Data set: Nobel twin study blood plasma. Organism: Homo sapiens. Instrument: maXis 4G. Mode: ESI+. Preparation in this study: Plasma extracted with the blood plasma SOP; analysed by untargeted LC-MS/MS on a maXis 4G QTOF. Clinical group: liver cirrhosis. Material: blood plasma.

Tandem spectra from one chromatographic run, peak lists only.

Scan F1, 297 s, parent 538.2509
167.0697,4%;
179.0009,4%;
206.9957,3%;
229.9137,3%;
236.9429,4%;
241.9310,4%;
248.9912,4%;
286.9995,4%;
294.8660,3%;
316.0745,3%;
329.0021,4%;
341.1452,3%;
341.8588,4%;
343.6624,5%;
413.9007,6%;
426.1561,4%;
447.3035,5%;
450.6601,3%;
451.3108,4%;
452.9584,6%;
459.4485,5%;
480.4848,4%;
480.8044,4%;
482.2263,4%;
498.4870,8%;
498.9876,5%;
502.2354,22%;
503.2258,5%;
507.4908,18%;
510.0053,3%;
514.7718,5%;
518.0189,5%;
519.0110,3%;
519.5195,4%;
520.2429,15%;
538.2499,100%

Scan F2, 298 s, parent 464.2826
87.0624,17%;
91.0519,13%;
105.0656,12%;
126.0244,12%;
151.1031,15%;
159.1166,31%;
161.1325,11%;
167.0750,16%;
175.1519,22%;
183.1230,16%;
189.1511,12%;
201.1588,31%;
202.1152,12%;
203.1429,12%;
208.0581,14%;
211.1461,22%;
227.1244,24%;
231.1703,14%;
236.1399,14%;
250.1793,15%;
254.9147,18%;
285.1895,14%;
303.1554,16%;
313.1965,11%;
316.1542,12%;
321.2599,22%;
339.2585,11%;
354.0941,10%;
356.0417,12%;
381.0770,11%;
390.9461,18%;
412.2825,10%;
448.3046,11%;
454.5219,12%;
457.1778,11%;
464.2881,100%

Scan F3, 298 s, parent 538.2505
100.0765,15%;
107.0862,16%;
130.0481,11%;
140.9965,12%;
168.9591,18%;
173.1285,15%;
187.1052,11%;
187.1469,10%;
192.9247,14%;
230.9320,17%;
248.9197,13%;
250.8367,11%;
293.1357,15%;
295.1862,15%;
299.2361,15%;
311.1151,14%;
321.9266,27%;
325.2814,11%;
339.2063,13%;
341.2411,17%;
361.2386,13%;
386.4696,16%;
391.1598,17%;
399.1694,19%;
426.2463,15%;
484.3233,12%;
502.2275,19%;
503.2338,36%;
504.2396,21%;
507.4880,27%;
507.9624,11%;
512.7792,15%;
520.2454,16%;
521.2542,15%;
536.2595,14%;
538.2563,100%

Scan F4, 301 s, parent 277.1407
103.0415,7%;
105.0692,9%;
126.9685,8%;
158.0254,6%;
184.0757,6%;
184.9868,5%;
185.0625,7%;
188.0683,6%;
196.8985,8%;
201.0341,8%;
201.1263,8%;
204.0352,9%;
217.1042,5%;
240.9364,7%;
248.0004,7%;
248.1311,9%;
260.9111,9%;
273.8910,9%;
275.1590,7%;
277.1441,100%

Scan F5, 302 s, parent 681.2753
110.0701,31%;
120.0819,33%;
134.0718,16%;
138.0907,17%;
148.0703,14%;
209.1012,13%;
211.1305,15%;
245.0911,16%;
246.1141,13%;
256.1226,15%;
271.1439,17%;
283.0805,13%;
293.1051,13%;
299.0527,21%;
299.1368,100%;
300.1493,16%;
317.1083,13%;
325.1446,15%;
340.9200,15%;
366.1924,15%;
406.2256,14%;
411.0339,16%;
429.1679,81%;
430.1696,44%;
462.2886,13%;
531.2162,17%;
535.5196,15%;
557.0669,17%;
577.2028,14%;
579.3789,14%;
590.3371,17%;
592.0269,14%;
649.2720,18%;
675.3222,20%;
678.3199,14%;
679.3741,18%

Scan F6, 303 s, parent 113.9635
112.9913,4%;
113.0192,13%;
113.9636,100%;
114.0666,18%

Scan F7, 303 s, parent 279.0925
76.0414,2%;
96.0901,1%;
108.9887,2%;
113.0934,3%;
129.0699,1%;
130.0613,1%;
131.9644,3%;
133.0594,2%;
141.0726,3%;
155.9818,2%;
170.1048,3%;
171.0697,1%;
173.0503,4%;
173.1315,2%;
174.9879,2%;
187.0292,2%;
187.9586,2%;
199.1104,3%;
201.0461,37%;
202.0491,3%;
205.0439,2%;
213.0017,2%;
219.0326,2%;
219.0574,6%;
220.0625,2%;
224.9718,2%;
233.0498,2%;
239.9700,2%;
244.1418,2%;
257.0150,2%;
259.0841,1%;
263.1050,2%;
277.0770,1%;
277.1821,1%;
277.2816,2%;
279.0952,100%

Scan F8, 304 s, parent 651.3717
120.0815,19%;
196.1445,15%;
213.1287,12%;
228.9105,14%;
232.0862,14%;
233.0964,19%;
239.1618,17%;
273.2166,13%;
275.1155,19%;
293.1726,13%;
299.1389,71%;
300.1410,17%;
305.1560,13%;
315.0977,13%;
322.1243,15%;
346.0799,13%;
353.7748,13%;
358.1812,20%;
360.1354,13%;
361.1072,15%;
362.1003,13%;
372.1260,12%;
390.3159,17%;
445.1553,30%;
450.2568,15%;
465.2074,15%;
475.3306,100%;
476.3390,39%;
477.2125,14%;
509.2965,13%;
513.2124,19%;
581.1731,15%;
591.9996,16%;
632.6017,17%;
647.8995,15%;
649.2426,37%

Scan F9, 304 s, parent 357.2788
82.9455,8%;
91.0596,7%;
101.0621,8%;
105.0677,8%;
121.1001,8%;
123.1152,5%;
135.1113,6%;
148.9885,6%;
167.1023,6%;
169.1049,6%;
179.0695,6%;
185.1352,6%;
189.1566,6%;
200.8586,7%;
201.1627,9%;
203.1820,6%;
207.1329,7%;
211.1523,6%;
219.1087,6%;
233.1572,9%;
235.1667,6%;
243.1716,6%;
247.9650,9%;
252.8025,6%;
282.0933,6%;
284.9286,6%;
308.0223,6%;
314.7113,8%;
321.2626,6%;
330.1332,5%;
333.0211,6%;
336.1422,5%;
339.2676,14%;
343.6771,6%;
355.2925,6%;
357.2802,100%

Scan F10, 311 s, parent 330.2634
80.9450,3%;
85.0277,65%;
85.1021,2%;
95.0834,7%;
99.1151,4%;
110.9724,6%;
113.0588,5%;
131.0583,3%;
139.0079,4%;
139.8649,3%;
144.0995,6%;
149.0710,5%;
151.0052,3%;
166.0755,3%;
171.1044,5%;
174.2006,4%;
175.1468,4%;
187.1643,4%;
188.0770,4%;
216.9182,3%;
222.9974,6%;
238.0818,3%;
241.1020,3%;
271.1920,12%;
272.2069,1%;
274.0270,3%;
276.1499,4%;
277.2207,3%;
289.0512,2%;
290.8407,4%;
293.2144,2%;
306.9406,2%;
311.2007,3%;
313.2776,3%;
330.2649,100%

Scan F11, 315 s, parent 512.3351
86.0951,4%;
104.1063,26%;
121.1040,1%;
124.9977,6%;
135.1148,2%;
149.1457,2%;
163.0119,2%;
166.0691,4%;
183.8570,2%;
184.0730,62%;
185.0733,3%;
186.0711,1%;
196.0744,2%;
215.1330,1%;
222.1161,1%;
232.9731,2%;
241.1514,2%;
258.1119,2%;
259.1228,1%;
287.1845,1%;
289.1074,1%;
289.1366,3%;
296.8733,1%;
309.0296,2%;
311.2643,2%;
313.2486,2%;
356.1508,1%;
365.1152,1%;
380.0426,2%;
380.8429,2%;
438.8437,2%;
482.1267,1%;
494.3192,3%;
495.3206,2%;
496.3304,2%;
512.3362,100%

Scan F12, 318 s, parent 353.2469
80.9461,15%;
81.0711,18%;
95.0869,14%;
97.0647,10%;
110.1013,10%;
111.0795,11%;
119.0804,9%;
121.0997,9%;
129.0699,10%;
140.0028,11%;
141.0192,9%;
158.9632,11%;
161.0956,9%;
161.1362,11%;
173.1280,15%;
184.1212,10%;
187.1135,11%;
197.1343,14%;
198.1359,10%;
211.1563,11%;
213.1747,16%;
215.1411,17%;
218.2055,10%;
225.1635,9%;
233.1598,27%;
234.1512,19%;
238.1630,10%;
243.1695,11%;
245.0787,10%;
265.1746,9%;
268.9248,10%;
277.1806,10%;
303.1434,10%;
335.2402,17%;
351.1706,12%;
353.2457,100%

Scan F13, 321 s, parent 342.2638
85.0278,37%;
95.0165,4%;
109.0997,3%;
121.1034,2%;
122.1048,1%;
132.9888,1%;
139.1168,2%;
142.1663,2%;
144.0936,2%;
145.1056,2%;
160.0180,1%;
171.0647,2%;
179.0052,2%;
180.1411,2%;
183.1731,4%;
186.8464,1%;
189.9871,1%;
191.0250,1%;
196.9885,2%;
199.1646,2%;
207.0299,1%;
213.1163,2%;
236.9155,2%;
237.0708,2%;
240.1304,1%;
240.2324,100%;
241.0729,2%;
241.2369,9%;
246.0960,2%;
283.1922,11%;
284.1952,4%;
288.2096,1%;
302.2609,2%;
303.0433,2%;
326.8312,2%;
342.2650,73%

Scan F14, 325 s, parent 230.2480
83.0844,6%;
84.9612,3%;
109.0636,5%;
133.1031,4%;
134.0081,5%;
135.1148,5%;
137.0411,5%;
137.9812,3%;
153.0919,3%;
165.0814,5%;
169.0197,3%;
172.0734,3%;
189.0412,5%;
190.9414,5%;
192.1609,4%;
197.0241,7%;
197.1485,2%;
204.0521,4%;
211.1311,9%;
212.2385,13%;
218.1254,5%;
228.2236,4%;
230.2489,100%

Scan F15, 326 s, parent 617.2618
85.0266,36%;
87.0437,39%;
127.0559,34%;
135.0062,42%;
206.9671,34%;
209.0719,34%;
222.1989,42%;
225.0998,35%;
228.1550,36%;
228.9127,49%;
229.9244,64%;
270.0117,33%;
284.1198,43%;
287.9470,72%;
294.1664,39%;
297.1234,47%;
298.1264,43%;
310.0119,33%;
346.7145,39%;
383.3257,63%;
384.3394,66%;
392.7018,32%;
393.9732,82%;
401.3445,95%;
419.2439,34%;
433.7707,41%;
447.1996,38%;
451.2027,48%;
476.5314,34%;
513.3205,35%;
540.0004,51%;
553.2614,48%;
581.2388,88%;
599.2466,100%;
600.2556,99%;
617.2527,75%

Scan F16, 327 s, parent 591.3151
80.9464,13%;
122.0418,9%;
130.0177,14%;
133.0837,10%;
157.0079,9%;
162.1102,16%;
184.0738,10%;
192.8859,10%;
199.0227,60%;
210.9586,10%;
217.0315,19%;
237.1235,10%;
242.0181,11%;
250.1177,10%;
283.2461,10%;
319.0944,10%;
343.9900,13%;
353.1421,11%;
354.9689,10%;
358.2786,11%;
360.1964,11%;
379.2780,10%;
401.3253,10%;
415.2719,20%;
438.3166,11%;
445.0012,10%;
450.3039,11%;
463.0027,12%;
528.5207,10%;
535.2992,15%;
552.2277,14%;
553.2514,10%;
558.3392,11%;
559.5416,11%;
582.3543,13%;
591.3072,100%

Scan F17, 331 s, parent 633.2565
104.1102,14%;
187.0850,12%;
194.0805,14%;
225.1023,18%;
240.1243,18%;
253.0959,13%;
255.1506,16%;
269.1246,11%;
270.9973,15%;
271.1488,16%;
273.1190,12%;
278.8159,12%;
281.6915,12%;
285.1268,20%;
288.1430,27%;
299.1365,62%;
300.1414,22%;
302.8037,14%;
307.1251,12%;
321.2154,12%;
347.0377,15%;
349.2576,12%;
357.2754,11%;
358.2168,16%;
373.1821,12%;
377.1921,13%;
390.1724,13%;
429.1971,16%;
441.2845,13%;
459.3433,15%;
492.2276,14%;
499.2344,13%;
594.3541,13%;
599.1693,23%;
615.2480,15%;
633.2615,100%

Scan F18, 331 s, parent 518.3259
95.0832,16%;
115.0747,15%;
141.0735,19%;
175.1184,14%;
183.0647,19%;
184.0729,100%;
185.0776,13%;
187.1446,19%;
201.0385,15%;
225.1442,14%;
235.0916,21%;
244.0932,15%;
277.1791,15%;
288.1461,17%;
341.2599,20%;
359.0465,18%;
369.1527,16%;
373.0961,15%;
405.2293,20%;
413.2254,16%;
423.0673,23%;
431.2492,29%;
433.2647,19%;
449.2566,15%;
450.2586,33%;
454.1949,20%;
456.3432,22%;
475.2415,16%;
477.2589,17%;
484.0625,15%;
493.2702,20%;
496.2538,35%;
498.4921,14%;
500.3077,13%;
507.4961,31%;
518.3285,94%

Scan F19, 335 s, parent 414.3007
85.0665,11%;
89.0619,11%;
93.0677,13%;
107.0851,12%;
121.1040,16%;
131.0849,14%;
141.0593,11%;
147.1083,15%;
158.0844,34%;
168.1099,17%;
169.1029,12%;
175.1538,27%;
177.1303,11%;
181.1563,14%;
201.1702,12%;
203.1781,11%;
213.1623,14%;
215.1900,11%;
219.0723,16%;
227.1781,11%;
231.1408,12%;
231.1683,13%;
239.0830,12%;
250.1494,11%;
273.8307,13%;
281.1976,11%;
307.0874,12%;
321.2509,11%;
322.0451,18%;
326.9056,12%;
331.1162,10%;
339.2720,17%;
355.0066,16%;
356.6632,11%;
378.2145,13%;
414.3022,100%

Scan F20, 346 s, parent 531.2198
86.0979,3%;
95.0861,2%;
125.0007,2%;
149.9456,2%;
166.0926,3%;
175.1490,3%;
177.1082,3%;
184.0733,7%;
202.0977,2%;
217.0740,2%;
217.1355,3%;
227.1738,3%;
247.0822,2%;
247.1521,2%;
309.1836,16%;
310.1850,3%;
314.9664,2%;
320.2676,2%;
326.0240,3%;
327.1913,4%;
338.2021,2%;
355.1872,29%;
356.1907,6%;
397.3151,3%;
417.1948,3%;
424.9798,2%;
431.1961,2%;
449.7127,2%;
476.5606,3%;
485.2088,4%;
512.1068,2%;
516.3085,4%;
519.0045,3%;
519.9663,2%;
528.8441,2%;
531.2236,100%

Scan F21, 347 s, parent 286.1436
112.0761,3%;
115.0528,5%;
116.0545,1%;
117.0672,1%;
135.0425,10%;
143.0497,6%;
144.0511,1%;
151.0987,1%;
155.0600,1%;
159.0445,2%;
161.0590,1%;
171.0439,7%;
173.0594,2%;
176.0366,1%;
179.0883,1%;
183.1052,1%;
185.0980,1%;
186.0670,1%;
201.0553,53%;
202.0594,6%;
211.1276,1%;
227.1063,1%;
244.1325,1%;
248.2467,1%;
253.1800,1%;
286.1448,100%

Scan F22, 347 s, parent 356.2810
85.0285,29%;
85.1017,3%;
86.0349,2%;
94.0727,1%;
97.1021,1%;
101.0604,3%;
121.0660,1%;
135.1215,3%;
157.0403,2%;
157.1031,4%;
179.0069,2%;
188.9529,1%;
193.0903,2%;
195.1766,2%;
239.8759,2%;
257.1969,3%;
287.7733,3%;
290.9510,3%;
296.1512,3%;
296.1996,2%;
297.1989,10%;
298.2050,2%;
299.1900,1%;
308.9896,2%;
309.0823,2%;
318.2193,2%;
318.9328,2%;
321.9345,2%;
333.1579,1%;
339.1925,3%;
339.2312,4%;
340.2033,1%;
349.1522,2%;
350.8835,1%;
354.7424,2%;
356.2798,100%

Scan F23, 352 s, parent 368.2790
85.0266,19%;
114.0647,15%;
121.1011,7%;
125.0190,12%;
147.1178,14%;
155.0000,11%;
195.0990,12%;
196.1236,10%;
203.1367,3%;
204.9067,4%;
205.1140,6%;
227.9924,11%;
264.9312,6%;
275.1320,17%;
275.1980,9%;
303.1016,10%;
308.1297,6%;
312.1681,9%;
316.0557,8%;
343.1472,11%;
343.1967,9%;
356.0665,6%;
366.2215,7%;
366.2753,10%;
368.2841,100%

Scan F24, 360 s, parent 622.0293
95.0862,2%;
103.0744,4%;
104.1041,2%;
175.0925,2%;
186.9598,6%;
191.9597,4%;
195.1135,3%;
196.9694,4%;
206.9750,3%;
225.9294,2%;
227.9315,3%;
241.9451,3%;
245.9342,7%;
246.9192,3%;
267.9445,2%;
290.9355,6%;
291.9345,3%;
319.1233,3%;
329.9598,2%;
330.9567,2%;
351.9550,4%;
390.1615,3%;
393.9669,3%;
395.2119,2%;
405.8494,2%;
428.8967,2%;
431.2519,3%;
435.9810,2%;
450.4997,2%;
475.9671,2%;
477.9904,3%;
540.0061,16%;
541.0051,6%;
605.2690,2%;
618.6032,3%;
622.0302,100%

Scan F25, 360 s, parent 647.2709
80.9496,6%;
134.0586,9%;
170.0973,6%;
172.0756,10%;
173.0851,8%;
196.0887,7%;
197.1048,11%;
197.1321,8%;
198.1164,6%;
205.0966,8%;
221.1363,7%;
225.1050,9%;
229.0993,7%;
254.1340,8%;
255.1200,13%;
256.0970,6%;
257.1416,6%;
271.1476,17%;
272.1138,7%;
280.0959,7%;
280.1647,7%;
281.1321,6%;
283.1078,6%;
298.0323,11%;
299.1400,100%;
300.1394,28%;
302.1613,6%;
315.1788,6%;
327.1495,6%;
331.2024,8%;
347.1714,6%;
413.1825,8%;
413.2373,10%;
443.1824,9%;
644.8458,11%;
647.2742,64%

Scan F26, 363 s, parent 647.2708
134.0947,17%;
145.0995,16%;
159.0908,18%;
163.0891,15%;
174.8813,16%;
185.1064,15%;
191.0803,18%;
204.0591,18%;
205.0991,18%;
210.1186,15%;
215.0789,16%;
228.0818,18%;
229.1297,23%;
237.1137,16%;
240.1263,24%;
240.7899,20%;
245.0933,15%;
253.1234,30%;
255.1088,15%;
258.1010,20%;
267.1151,17%;
299.1001,25%;
299.1434,88%;
300.1410,16%;
301.0455,18%;
412.1612,18%;
425.7952,22%;
429.1598,17%;
437.0742,17%;
440.1666,18%;
443.1738,31%;
466.1159,16%;
589.2621,21%;
597.8358,16%;
644.4446,34%;
647.2750,100%

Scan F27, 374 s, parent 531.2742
89.0600,5%;
91.0565,4%;
97.0677,2%;
99.0369,3%;
107.0854,3%;
111.0432,3%;
114.0624,2%;
117.0541,2%;
118.0882,16%;
119.0528,4%;
119.0860,100%;
120.0897,5%;
133.0634,20%;
133.0877,2%;
134.0665,2%;
141.0573,2%;
143.0939,2%;
159.0002,2%;
161.1025,3%;
171.1200,2%;
185.0146,3%;
216.1395,2%;
217.1141,2%;
247.1450,2%;
249.1724,2%;
263.1297,10%;
264.1103,2%;
307.1212,4%;
396.0640,2%;
397.2231,2%;
411.1848,4%;
415.1825,3%;
417.2289,2%;
435.1934,2%;
437.1864,9%;
531.2744,21%

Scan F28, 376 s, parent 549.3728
87.0461,53%;
89.0602,57%;
103.0750,61%;
133.0894,41%;
146.9849,71%;
151.1526,38%;
187.0458,52%;
189.1618,54%;
193.1120,46%;
198.1340,40%;
205.1971,47%;
244.2193,40%;
267.8511,41%;
313.1297,48%;
319.2309,37%;
337.2831,45%;
353.1977,37%;
355.3267,76%;
363.1141,41%;
375.1746,48%;
376.1935,50%;
379.2762,37%;
415.2346,42%;
431.2128,41%;
433.2232,45%;
443.9370,38%;
457.0815,53%;
460.7294,41%;
490.2790,59%;
490.3029,64%;
511.2127,62%;
518.3427,41%;
519.2917,40%;
529.1988,100%;
531.5042,52%;
537.9878,63%

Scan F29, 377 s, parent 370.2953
81.0623,2%;
84.0874,2%;
85.0281,31%;
103.0406,1%;
109.1046,2%;
111.0793,2%;
120.0125,2%;
123.1179,2%;
125.0250,2%;
135.1176,2%;
137.0103,2%;
144.1030,4%;
147.9703,2%;
182.0637,2%;
183.0558,2%;
191.1815,2%;
209.1937,3%;
216.9007,2%;
239.0968,2%;
239.1200,2%;
254.9188,2%;
261.2252,2%;
267.0957,2%;
268.2633,27%;
269.2683,11%;
270.2662,2%;
293.2195,1%;
303.2278,2%;
311.1585,2%;
311.2058,2%;
311.2303,2%;
331.3109,2%;
338.2488,2%;
350.2418,1%;
368.2680,2%;
370.2971,100%

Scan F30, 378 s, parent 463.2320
109.0999,9%;
125.0010,11%;
131.0522,9%;
132.0525,12%;
136.9226,7%;
141.0180,15%;
145.0519,7%;
147.0982,10%;
149.0628,20%;
161.1228,11%;
163.0752,12%;
165.0904,14%;
184.0733,73%;
191.1056,47%;
192.1015,9%;
197.1412,8%;
202.1689,8%;
205.1222,64%;
206.1225,15%;
217.1237,34%;
218.1274,20%;
219.1559,7%;
258.1573,9%;
267.1837,12%;
269.1458,10%;
285.1818,14%;
287.2014,100%;
288.2060,16%;
320.2465,9%;
412.0840,8%;
412.1485,7%;
427.2166,11%;
428.3160,13%;
446.3401,8%;
460.3030,9%;
461.2830,20%

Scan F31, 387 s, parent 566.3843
86.0956,12%;
104.1061,62%;
125.0006,26%;
147.1050,16%;
154.9442,14%;
184.0699,42%;
187.0396,10%;
191.9233,18%;
196.9364,18%;
205.1200,15%;
209.1553,12%;
220.9348,12%;
238.0915,13%;
239.0925,12%;
249.2082,11%;
256.9691,18%;
260.0732,9%;
268.1749,15%;
315.2102,12%;
321.6561,15%;
341.0848,16%;
349.1654,12%;
391.1596,12%;
430.6870,11%;
437.2056,13%;
447.2443,11%;
486.2466,10%;
487.7849,13%;
493.0461,16%;
506.2524,20%;
545.2008,14%;
548.3679,10%;
550.4214,18%;
564.3599,17%;
564.8553,29%;
566.3830,100%

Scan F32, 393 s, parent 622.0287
89.0600,7%;
103.0715,3%;
176.9584,3%;
178.1269,4%;
183.9589,4%;
184.9644,3%;
185.9499,4%;
186.9659,4%;
193.9866,3%;
213.1360,3%;
227.9252,4%;
227.9875,4%;
252.9240,5%;
267.9407,6%;
269.9388,5%;
271.1842,4%;
271.9219,3%;
274.9204,3%;
283.1666,3%;
289.9438,5%;
312.3077,4%;
329.1771,3%;
331.9549,4%;
349.9604,3%;
377.1967,3%;
393.9681,4%;
413.9805,5%;
455.9860,6%;
479.0021,3%;
540.0050,24%;
558.0074,6%;
560.3170,3%;
581.6083,3%;
583.3323,3%;
620.4249,3%;
622.0294,100%

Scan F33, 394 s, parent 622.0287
89.0566,2%;
103.0705,3%;
104.1077,3%;
115.9713,2%;
125.9773,2%;
173.0934,2%;
189.1102,3%;
220.1468,2%;
227.9281,6%;
242.9249,2%;
245.9365,3%;
246.9220,2%;
285.9521,2%;
296.9355,2%;
302.2032,2%;
308.2155,2%;
308.9082,3%;
331.9547,7%;
393.9680,5%;
413.9730,6%;
415.9731,3%;
439.8593,2%;
447.0938,3%;
455.9790,2%;
467.1035,2%;
475.9961,4%;
477.9853,4%;
478.9981,3%;
511.3745,2%;
520.1812,3%;
540.0036,8%;
540.9676,2%;
558.0168,4%;
612.6678,2%;
620.3823,3%;
622.0283,100%

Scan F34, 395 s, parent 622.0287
103.0771,2%;
104.1084,2%;
179.1131,2%;
185.9521,2%;
186.9626,2%;
206.9711,3%;
228.9112,3%;
243.9398,2%;
245.9325,3%;
248.9177,3%;
249.9340,3%;
267.9394,6%;
274.9300,3%;
287.9455,4%;
288.1040,2%;
290.9138,2%;
314.9464,2%;
329.9557,2%;
347.1971,2%;
351.9634,3%;
352.9457,2%;
371.2484,2%;
393.9600,3%;
412.0413,2%;
435.9766,2%;
455.9894,4%;
457.9773,3%;
466.1660,2%;
475.9934,4%;
477.9835,5%;
531.0404,2%;
540.0044,13%;
558.0131,6%;
559.0248,3%;
567.1431,2%;
622.0276,100%

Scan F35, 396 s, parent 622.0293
104.1038,3%;
119.0845,3%;
133.0869,4%;
147.1028,5%;
171.1120,3%;
183.9607,3%;
184.0728,6%;
185.9495,4%;
199.0540,5%;
228.9728,3%;
245.0723,3%;
245.9385,4%;
250.9144,4%;
269.9435,5%;
287.9471,7%;
289.9433,3%;
290.9288,7%;
308.9337,3%;
330.0190,5%;
331.9558,3%;
352.9398,4%;
373.9706,3%;
382.8756,3%;
393.9755,6%;
395.9660,3%;
399.1781,3%;
412.0634,3%;
414.9919,3%;
488.7473,3%;
540.0072,18%;
541.0389,3%;
563.1393,3%;
564.3077,5%;
619.3752,4%;
620.3976,6%;
622.0252,100%

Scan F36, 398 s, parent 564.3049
86.0950,11%;
89.0581,17%;
98.0696,9%;
103.0776,9%;
104.1069,45%;
105.1118,17%;
131.0889,8%;
133.0870,13%;
135.1113,7%;
146.9807,22%;
147.0990,13%;
165.0930,6%;
184.0721,19%;
193.9862,7%;
206.9142,8%;
216.1346,8%;
243.1323,7%;
279.1148,6%;
294.2195,6%;
323.0913,6%;
360.2552,6%;
429.1744,6%;
448.2261,7%;
479.1857,8%;
484.5078,9%;
489.3027,6%;
505.1644,7%;
505.2328,86%;
506.2329,15%;
522.7709,7%;
561.3008,7%;
561.3415,7%;
561.8025,22%;
561.8849,9%;
562.3044,7%;
564.3087,100%

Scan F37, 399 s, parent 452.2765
81.0706,30%;
102.9082,12%;
104.1087,49%;
153.1345,10%;
158.1142,12%;
163.1188,10%;
171.0430,21%;
171.0761,14%;
172.9566,14%;
173.0245,11%;
173.0473,11%;
184.0739,48%;
191.0452,16%;
194.0052,16%;
219.0251,11%;
235.1537,13%;
280.2592,16%;
293.9607,14%;
301.8152,11%;
311.1982,12%;
311.2609,100%;
312.2545,20%;
314.2216,11%;
333.1965,11%;
355.0066,10%;
357.2412,11%;
374.8926,11%;
391.0561,13%;
415.6830,13%;
425.2586,13%;
434.0151,16%;
434.2751,44%;
435.2706,12%;
436.2672,11%;
449.1258,11%;
452.2827,77%

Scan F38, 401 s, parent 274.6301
86.0966,73%;
88.0745,49%;
95.0838,51%;
100.9709,44%;
105.0325,56%;
123.1194,78%;
126.9818,69%;
128.0782,66%;
170.0359,61%;
176.0700,36%;
199.1673,76%;
199.9631,56%;
208.9956,61%;
211.9748,63%;
214.8754,88%;
230.9395,54%;
240.1005,100%;
248.1082,31%;
252.9551,24%;
264.2012,19%;
269.1079,37%;
273.1130,76%

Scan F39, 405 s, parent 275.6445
81.0699,53%;
83.0446,44%;
104.1052,100%;
125.0029,36%;
127.0489,35%;
132.0883,50%;
147.0412,49%;
160.9654,62%;
163.1498,44%;
167.0031,33%;
177.1611,27%;
178.0764,29%;
181.0238,65%;
184.0814,49%;
186.0891,58%;
189.0406,44%;
196.0177,49%;
198.9661,42%;
213.1700,47%;
216.0157,52%;
221.1078,23%;
222.0918,18%;
234.1411,70%;
240.0152,56%;
257.1615,17%;
272.9844,38%

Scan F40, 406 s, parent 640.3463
120.0864,10%;
122.0618,22%;
124.0737,12%;
133.0744,14%;
134.0623,14%;
134.0887,13%;
140.0660,27%;
152.0725,26%;
177.1185,11%;
185.0672,11%;
188.0900,82%;
202.0263,12%;
206.1054,14%;
283.0199,16%;
289.1760,11%;
295.9774,10%;
309.0460,10%;
310.8728,12%;
337.2684,96%;
338.2357,11%;
338.2851,13%;
347.1942,14%;
351.1878,16%;
521.3188,13%;
538.2883,34%;
539.2960,15%;
545.2519,10%;
556.3107,45%;
568.5729,11%;
572.9175,11%;
604.3253,47%;
605.3205,13%;
622.3419,36%;
623.3326,18%;
637.3900,36%;
640.3514,100%
